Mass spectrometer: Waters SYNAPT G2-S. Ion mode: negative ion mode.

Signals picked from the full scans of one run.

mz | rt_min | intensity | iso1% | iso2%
337.035 | 9.25 | 4.2e2 | - | -
375.144 | 9.27 | 1.1e3 | - | -
339.125 | 9.30 | 1.9e3 | 23 | -
118.924 | 9.30 | 4.9e2 | - | -
381.176 | 9.30 | 4.4e2 | - | -
434.237 | 9.34 | 4.5e2 | - | -
263.059 | 9.34 | 4.0e2 | - | -
567.020 | 9.34 | 3.5e2 | - | -
265.144 | 9.37 | 3.6e2 | - | -
349.001 | 9.38 | 6.1e2 | - | -
271.227 | 9.40 | 5.4e3 | - | -
351.216 | 9.40 | 3.6e3 | 24 | -
178.050 | 9.40 | 3.6e2 | - | -
443.298 | 9.40 | 3.0e2 | - | -
429.262 | 9.42 | 4.8e3 | 26 | -
325.130 | 9.42 | 1.4e3 | - | -
285.116 | 9.42 | 7.1e2 | - | -
435.307 | 9.42 | 4.9e2 | - | -
497.248 | 9.42 | 3.9e2 | - | -
303.159 | 9.42 | 3.7e2 | - | -
427.177 | 9.43 | 1.0e3 | - | -
299.258 | 9.43 | 8.2e2 | - | -
355.156 | 9.45 | 4.1e3 | - | -
188.986 | 9.45 | 6.3e2 | - | -
409.234 | 9.45 | 3.7e2 | - | -
187.098 | 9.45 | 3.3e2 | - | -
184.098 | 9.45 | 3.1e2 | - | -
554.376 | 9.47 | 4.7e2 | - | -
381.171 | 9.47 | 4.3e2 | - | -
531.058 | 9.47 | 3.2e2 | - | -
253.216 | 9.49 | 5.2e3 | - | -
351.146 | 9.49 | 2.0e3 | 23 | -
321.205 | 9.49 | 9.6e2 | - | -
297.243 | 9.49 | 7.9e2 | - | -
381.135 | 9.49 | 6.5e2 | - | -
283.110 | 9.49 | 5.8e2 | - | -
435.203 | 9.49 | 4.3e2 | 40 | -
403.155 | 9.50 | 5.5e3 | - | -
303.232 | 9.50 | 4.4e3 | - | -
567.016 | 9.50 | 4.8e2 | - | -
399.251 | 9.55 | 3.8e3 | - | -
356.158 | 9.55 | 1.4e3 | - | -
165.979 | 9.55 | 1.1e3 | - | -
200.986 | 9.55 | 7.0e2 | - | -
121.029 | 9.55 | 6.0e2 | - | -
431.188 | 9.55 | 5.3e2 | 35 | -
379.267 | 9.55 | 5.0e2 | - | -
481.419 | 9.55 | 3.6e2 | - | -
251.130 | 9.57 | 4.9e2 | - | -
365.232 | 9.58 | 2.6e3 | 24 | -
347.219 | 9.60 | 3.9e3 | - | -
377.162 | 9.60 | 3.4e3 | - | -
483.271 | 9.60 | 1.3e3 | - | -
551.243 | 9.60 | 1.2e3 | 44 | 18
437.216 | 9.60 | 5.0e2 | 24 | -
415.246 | 9.62 | 2.2e3 | - | -
422.980 | 9.62 | 3.9e2 | - | -
178.051 | 9.62 | 3.6e2 | - | -
273.075 | 9.62 | 3.6e2 | - | -
205.978 | 9.62 | 3.0e2 | - | -
349.001 | 9.63 | 6.4e2 | - | -
339.198 | 9.63 | 3.3e2 | - | -
328.128 | 9.65 | 3.5e2 | - | -
433.329 | 9.67 | 9.9e2 | - | -
187.097 | 9.67 | 4.8e2 | - | -
443.300 | 9.67 | 3.4e2 | - | -
339.146 | 9.69 | 7.3e2 | - | -
369.138 | 9.69 | 3.8e2 | - | -
413.267 | 9.70 | 2.7e3 | - | -
551.043 | 9.70 | 9.3e2 | 35 | -
309.100 | 9.70 | 6.2e2 | - | -
457.314 | 9.70 | 5.6e2 | - | -
279.231 | 9.73 | 9.4e2 | - | -
405.172 | 9.73 | 8.3e2 | - | -
369.173 | 9.73 | 7.3e2 | - | -
567.017 | 9.75 | 4.1e2 | - | -
531.061 | 9.75 | 3.0e2 | - | -
367.156 | 9.77 | 5.2e3 | 32 | -
165.979 | 9.77 | 9.6e2 | 15 | -
269.045 | 9.77 | 5.1e2 | - | -
153.019 | 9.77 | 4.6e2 | - | -
385.160 | 9.77 | 4.5e2 | - | -
530.065 | 9.80 | 8.5e2 | 33 | -
402.152 | 9.80 | 4.1e2 | - | -
135.971 | 9.82 | 6.9e2 | - | -
253.051 | 9.82 | 4.3e2 | - | -
383.187 | 9.83 | 3.4e3 | - | -
318.178 | 9.83 | 2.5e3 | 12 | -
381.193 | 9.83 | 3.6e2 | - | -
657.336 | 9.85 | 9.3e2 | 47 | -
337.033 | 9.85 | 3.2e2 | - | -
431.190 | 9.87 | 1.2e3 | 34 | -
377.273 | 9.87 | 3.5e2 | - | -
265.903 | 9.87 | 3.1e2 | - | -
409.236 | 9.87 | 3.0e2 | - | -
194.906 | 9.89 | 7.0e2 | - | -
384.190 | 9.93 | 1.1e3 | 32 | -
144.924 | 9.93 | 6.8e2 | - | -
299.258 | 9.97 | 7.8e2 | - | -
255.233 | 9.98 | 4.0e3 | - | -
353.162 | 9.98 | 3.3e3 | 28 | -
383.151 | 9.98 | 1.9e3 | 30 | -
311.167 | 9.98 | 4.5e2 | - | -
437.218 | 10.00 | 4.0e2 | - | -
349.234 | 10.02 | 1.5e3 | - | -
499.360 | 10.02 | 1.2e3 | - | -
168.989 | 10.02 | 4.5e2 | - | -
491.357 | 10.02 | 3.5e2 | - | -
379.177 | 10.03 | 3.7e3 | 26 | -
409.167 | 10.03 | 1.2e3 | 40 | -
384.176 | 10.03 | 7.8e2 | - | -
353.141 | 10.07 | 1.1e3 | - | -
116.928 | 10.10 | 4.9e3 | - | -
407.187 | 10.10 | 1.8e3 | - | -
367.155 | 10.11 | 4.9e2 | 30 | -
341.141 | 10.13 | 7.3e2 | - | -
327.126 | 10.13 | 5.9e2 | - | -
433.186 | 10.13 | 4.9e2 | 32 | -
385.187 | 10.13 | 4.8e2 | - | -
217.854 | 10.13 | 4.4e2 | - | -
256.846 | 10.13 | 3.3e2 | - | -
280.974 | 10.13 | 3.0e2 | - | -
117.929 | 10.17 | 7.0e2 | - | -
178.051 | 10.17 | 4.1e2 | - | -
331.190 | 10.18 | 3.6e3 | 24 | -
367.177 | 10.18 | 4.5e2 | - | -
144.924 | 10.20 | 1.0e3 | - | -
265.904 | 10.20 | 3.9e2 | - | -
146.966 | 10.20 | 3.2e2 | - | -
541.026 | 10.20 | 3.1e2 | - | -
367.159 | 10.23 | 3.9e2 | - | -
306.823 | 10.23 | 3.2e2 | - | -
222.841 | 10.28 | 4.0e2 | - | -
268.148 | 10.28 | 3.4e2 | - | -
365.069 | 10.30 | 6.2e2 | 33 | -
350.123 | 10.30 | 5.8e2 | - | -
421.038 | 10.30 | 3.2e2 | - | -
216.854 | 10.31 | 1.4e3 | - | -
333.134 | 10.31 | 1.3e3 | 16 | -
365.072 | 10.31 | 7.5e2 | 27 | -
495.311 | 10.31 | 4.2e2 | - | -
433.058 | 10.31 | 3.2e2 | - | -
405.064 | 10.33 | 5.5e2 | - | -
395.188 | 10.35 | 5.6e2 | 40 | -
307.159 | 10.35 | 3.3e2 | - | -
323.106 | 10.37 | 3.8e2 | - | -
199.851 | 10.40 | 4.5e2 | - | -
166.000 | 10.40 | 3.6e2 | - | -
802.568 | 10.40 | 3.0e2 | - | -
385.193 | 10.42 | 5.2e2 | - | -
904.556 | 10.43 | 3.8e2 | 51 | -
862.590 | 10.48 | 8.4e2 | - | -
433.188 | 10.48 | 5.2e2 | - | -
201.859 | 10.48 | 4.2e2 | - | -
173.997 | 10.48 | 3.0e2 | - | -
904.567 | 10.50 | 4.6e2 | 41 | -
836.573 | 10.51 | 3.4e3 | 53 | 15
200.859 | 10.51 | 1.2e3 | - | -
776.552 | 10.51 | 6.9e2 | 55 | -
476.275 | 10.51 | 4.8e2 | - | -
309.153 | 10.53 | 4.0e2 | - | -
863.594 | 10.53 | 3.8e2 | - | -
365.140 | 10.57 | 4.7e2 | - | -
193.086 | 10.57 | 3.6e2 | - | -
238.835 | 10.60 | 6.6e2 | - | -
200.498 | 10.60 | 4.1e2 | - | -
136.892 | 10.62 | 7.8e2 | - | -
369.300 | 10.62 | 4.9e2 | - | -
224.002 | 10.62 | 3.6e2 | - | -
129.975 | 10.65 | 3.8e2 | - | -
279.163 | 10.66 | 4.7e3 | 21 | 6
377.159 | 10.66 | 7.5e2 | 16 | -
353.196 | 10.66 | 6.9e2 | - | -
283.263 | 10.68 | 2.8e3 | 16 | -
381.192 | 10.68 | 2.5e3 | - | -
411.183 | 10.68 | 6.0e2 | - | -
409.098 | 10.68 | 3.7e2 | 35 | -
149.994 | 10.68 | 3.1e2 | - | -
409.309 | 10.70 | 3.0e3 | 36 | -
409.203 | 10.70 | 1.7e3 | 38 | -
453.393 | 10.70 | 4.6e2 | 42 | -
214.967 | 10.70 | 3.4e2 | - | -
483.270 | 10.71 | 3.2e2 | - | -
255.233 | 10.71 | 3.0e2 | - | -
165.979 | 10.73 | 4.3e2 | - | -
386.236 | 10.75 | 3.2e2 | - | -
355.190 | 10.77 | 3.4e2 | - | -
321.173 | 10.78 | 2.3e3 | 14 | 12
244.975 | 10.78 | 4.4e2 | - | -
233.972 | 10.78 | 3.7e2 | - | -
507.269 | 10.83 | 3.6e2 | - | -
144.923 | 10.86 | 1.1e3 | - | -
421.185 | 10.86 | 6.5e2 | - | -
135.895 | 10.86 | 4.1e2 | - | -
453.124 | 10.86 | 3.2e2 | - | -
383.316 | 10.88 | 5.9e2 | - | -
193.087 | 10.90 | 3.6e2 | - | -
232.977 | 10.91 | 4.4e2 | - | -
489.211 | 10.95 | 1.2e3 | - | -
521.149 | 10.97 | 6.2e2 | 44 | -
465.212 | 10.97 | 4.2e2 | - | -
411.091 | 10.98 | 5.0e2 | 43 | -
323.189 | 11.01 | 2.1e3 | 14 | -
393.102 | 11.01 | 5.4e2 | - | -
351.134 | 11.01 | 3.3e2 | - | -
100.934 | 11.03 | 1.2e3 | - | -
379.154 | 11.03 | 1.2e3 | 28 | -
377.140 | 11.03 | 4.0e2 | - | -
433.094 | 11.03 | 3.4e2 | - | -
361.165 | 11.05 | 1.9e3 | 19 | -
128.929 | 11.05 | 5.8e2 | - | -
599.316 | 11.05 | 3.6e2 | - | -
441.250 | 11.06 | 3.0e3 | 22 | 10
485.276 | 11.06 | 1.8e3 | 29 | -
467.279 | 11.06 | 7.6e2 | 39 | -
183.011 | 11.06 | 4.6e2 | - | -
367.356 | 11.06 | 4.3e2 | - | -
378.149 | 11.06 | 4.1e2 | - | -
529.301 | 11.08 | 1.1e3 | 28 | -
573.326 | 11.08 | 3.7e2 | 44 | -
316.945 | 11.08 | 3.1e2 | - | -
183.013 | 11.08 | 3.0e2 | - | -
381.166 | 11.13 | 3.4e2 | - | -
920.588 | 11.19 | 1.3e3 | - | -
367.215 | 11.19 | 1.1e3 | 23 | -
173.997 | 11.21 | 3.8e2 | - | -
265.904 | 11.25 | 4.1e2 | - | -
255.232 | 11.25 | 3.7e2 | - | -
837.583 | 11.31 | 5.3e2 | - | -
904.592 | 11.38 | 1.2e3 | - | -
411.240 | 11.38 | 6.5e2 | 32 | -
183.012 | 11.38 | 4.6e2 | - | -
160.019 | 11.39 | 3.1e2 | - | -
279.163 | 11.41 | 4.4e2 | - | -
405.189 | 11.41 | 3.8e2 | - | -
307.194 | 11.43 | 1.6e3 | 15 | -
836.580 | 11.43 | 6.4e2 | - | -
571.291 | 11.43 | 3.2e2 | - | -
393.170 | 11.45 | 1.1e3 | 32 | -
362.236 | 11.45 | 5.3e2 | - | -
455.266 | 11.45 | 4.5e2 | - | -
397.330 | 11.48 | 9.2e2 | - | -
425.107 | 11.51 | 3.8e2 | - | -
485.274 | 11.56 | 3.9e2 | - | -
201.858 | 11.56 | 3.1e2 | - | -
667.510 | 11.58 | 3.8e2 | - | -
295.176 | 11.59 | 3.1e2 | - | -
411.218 | 11.61 | 1.3e3 | - | -
224.001 | 11.61 | 4.3e2 | - | -
381.230 | 11.65 | 3.5e3 | 26 | -
441.250 | 11.68 | 4.0e2 | - | -
255.231 | 11.68 | 3.5e2 | - | -
316.948 | 11.68 | 3.4e2 | - | -
165.979 | 11.70 | 5.4e2 | - | -
349.203 | 11.70 | 4.9e2 | - | -
483.271 | 11.71 | 3.2e2 | - | -
529.062 | 11.74 | 5.3e2 | - | -
215.990 | 11.74 | 3.0e2 | - | -
391.223 | 11.76 | 6.6e2 | - | -
174.000 | 11.78 | 3.7e2 | - | -
289.972 | 11.78 | 3.5e2 | - | -
384.182 | 11.78 | 3.3e2 | - | -
425.254 | 11.85 | 1.4e3 | 30 | -
411.345 | 11.86 | 5.7e2 | - | -
321.209 | 11.88 | 2.6e3 | 17 | -
351.219 | 11.88 | 5.4e2 | - | -
322.209 | 11.90 | 4.0e2 | - | -
407.185 | 11.98 | 5.0e2 | - | -
341.196 | 11.98 | 4.1e2 | - | -
469.281 | 11.99 | 7.4e2 | - | -
507.269 | 11.99 | 6.0e2 | - | -
481.294 | 12.01 | 4.1e2 | - | -
340.202 | 12.05 | 1.4e3 | 13 | -
259.995 | 12.06 | 3.2e2 | - | -
129.976 | 12.14 | 4.7e2 | - | -
395.245 | 12.14 | 3.4e2 | - | -
187.097 | 12.16 | 4.7e2 | - | -
218.986 | 12.16 | 3.1e2 | - | -
289.973 | 12.19 | 5.8e2 | - | -
381.230 | 12.26 | 3.4e2 | - | -
681.525 | 12.29 | 3.9e2 | - | -
397.223 | 12.31 | 4.2e2 | - | -
771.510 | 12.31 | 3.8e2 | - | -
166.001 | 12.33 | 3.1e2 | - | -
365.234 | 12.34 | 6.4e2 | 31 | -
922.603 | 12.34 | 4.4e2 | - | -
571.285 | 12.34 | 3.9e2 | - | -
283.262 | 12.34 | 3.5e2 | - | -
770.503 | 12.36 | 7.6e2 | - | -
305.946 | 12.36 | 3.6e2 | - | -
365.237 | 12.41 | 5.4e2 | - | -
858.560 | 12.51 | 4.5e2 | 63 | -
377.244 | 12.51 | 3.8e2 | - | -
379.155 | 12.53 | 3.3e2 | - | -
224.002 | 12.54 | 5.2e2 | - | -
367.155 | 12.54 | 3.3e2 | - | -
165.979 | 12.56 | 6.0e2 | - | -
233.972 | 12.56 | 4.0e2 | - | -
228.010 | 12.56 | 3.7e2 | - | -
640.622 | 12.58 | 4.3e2 | 38 | -
906.608 | 12.59 | 5.1e2 | 47 | -
193.087 | 12.61 | 4.3e2 | - | -
206.479 | 12.61 | 3.0e2 | - | -
357.159 | 12.63 | 3.8e2 | - | -
128.928 | 12.69 | 5.1e2 | - | -
265.904 | 12.71 | 3.5e2 | - | -
409.260 | 12.73 | 3.1e2 | - | -
465.302 | 12.76 | 4.4e2 | - | -
860.569 | 12.78 | 4.1e2 | - | -
178.050 | 12.78 | 3.8e2 | - | -
200.994 | 12.79 | 6.1e2 | - | -
353.136 | 12.79 | 4.2e2 | - | -
209.079 | 12.81 | 3.2e2 | - | -
808.542 | 12.84 | 8.0e2 | 55 | -
321.211 | 12.86 | 3.9e2 | - | -
425.361 | 12.86 | 3.4e2 | - | -
860.573 | 12.87 | 6.5e2 | 69 | -
200.860 | 12.89 | 4.0e2 | - | -
228.009 | 12.91 | 3.0e2 | - | -
439.249 | 12.93 | 6.6e2 | - | -
296.948 | 12.93 | 4.2e2 | - | -
271.064 | 12.93 | 3.0e2 | - | -
415.221 | 12.94 | 4.9e2 | - | -
834.560 | 12.98 | 4.3e2 | - | -
283.263 | 12.98 | 3.5e2 | - | -
193.087 | 13.06 | 5.2e2 | - | -
377.242 | 13.06 | 3.0e2 | - | -
157.012 | 13.07 | 4.1e2 | - | -
695.539 | 13.13 | 4.0e2 | 46 | -
321.209 | 13.13 | 3.4e2 | - | -
381.174 | 13.14 | 6.1e2 | 38 | -
244.974 | 13.14 | 3.3e2 | - | -
183.002 | 13.14 | 3.1e2 | - | -
379.157 | 13.14 | 3.0e2 | - | -
200.986 | 13.18 | 1.1e3 | - | -
341.141 | 13.18 | 4.9e2 | - | -
865.494 | 13.24 | 2.6e3 | 52 | 11
214.965 | 13.27 | 1.1e3 | - | -
144.923 | 13.27 | 1.1e3 | - | -
135.971 | 13.27 | 9.6e2 | - | -
296.946 | 13.27 | 7.6e2 | - | -
270.931 | 13.27 | 6.0e2 | - | -
483.269 | 13.27 | 5.4e2 | - | -
153.019 | 13.27 | 5.4e2 | - | -
168.989 | 13.27 | 5.1e2 | - | -
529.063 | 13.27 | 4.6e2 | - | -
238.835 | 13.27 | 3.6e2 | - | -
258.991 | 13.29 | 5.1e3 | 8 | 6
454.949 | 13.29 | 4.7e3 | 19 | -
320.035 | 13.29 | 4.5e3 | - | -
454.969 | 13.29 | 4.2e3 | - | -
470.943 | 13.29 | 3.4e3 | - | -
349.001 | 13.29 | 3.4e3 | - | -
268.037 | 13.29 | 3.2e3 | - | -
232.976 | 13.29 | 3.2e3 | 9 | -
333.006 | 13.29 | 3.0e3 | - | -
383.078 | 13.29 | 2.8e3 | 19 | -
231.015 | 13.29 | 2.8e3 | - | -
160.018 | 13.29 | 2.4e3 | - | -
252.042 | 13.29 | 2.4e3 | - | -
336.029 | 13.29 | 2.2e3 | - | -
280.973 | 13.29 | 2.0e3 | - | -
253.049 | 13.29 | 1.9e3 | - | -
199.006 | 13.29 | 1.9e3 | - | -
428.956 | 13.29 | 1.8e3 | - | -
215.002 | 13.29 | 1.8e3 | - | -
254.958 | 13.29 | 1.6e3 | - | -
450.917 | 13.29 | 1.6e3 | - | -
450.938 | 13.29 | 1.5e3 | - | -
466.914 | 13.29 | 1.5e3 | - | -
352.023 | 13.29 | 1.4e3 | - | -
367.009 | 13.29 | 1.3e3 | - | -
228.009 | 13.29 | 1.3e3 | - | -
121.029 | 13.29 | 1.3e3 | - | -
222.981 | 13.29 | 1.3e3 | - | -
214.975 | 13.29 | 1.2e3 | - | -
370.961 | 13.29 | 1.1e3 | - | -
206.976 | 13.29 | 1.1e3 | - | -
415.224 | 13.29 | 1.0e3 | 29 | -
479.006 | 13.29 | 1.0e3 | - | -
369.027 | 13.29 | 1.0e3 | - | -
351.016 | 13.29 | 1.0e3 | - | -
434.944 | 13.29 | 9.6e2 | - | -
221.974 | 13.29 | 9.4e2 | - | -
351.053 | 13.29 | 9.1e2 | - | -
500.991 | 13.29 | 8.6e2 | - | -
176.012 | 13.29 | 7.6e2 | - | -
149.994 | 13.29 | 7.4e2 | - | -
230.997 | 13.29 | 6.7e2 | - | -
129.976 | 13.29 | 6.3e2 | - | -
248.973 | 13.29 | 6.3e2 | - | -
117.929 | 13.29 | 6.1e2 | - | -
541.024 | 13.29 | 4.5e2 | - | -
218.985 | 13.29 | 3.6e2 | - | -
179.035 | 13.29 | 3.4e2 | - | -
416.881 | 13.31 | 1.0e3 | - | -
595.285 | 13.31 | 6.9e2 | - | -
306.918 | 13.31 | 5.4e2 | - | -
102.956 | 13.31 | 4.2e2 | - | -
571.284 | 13.33 | 1.5e3 | 31 | -
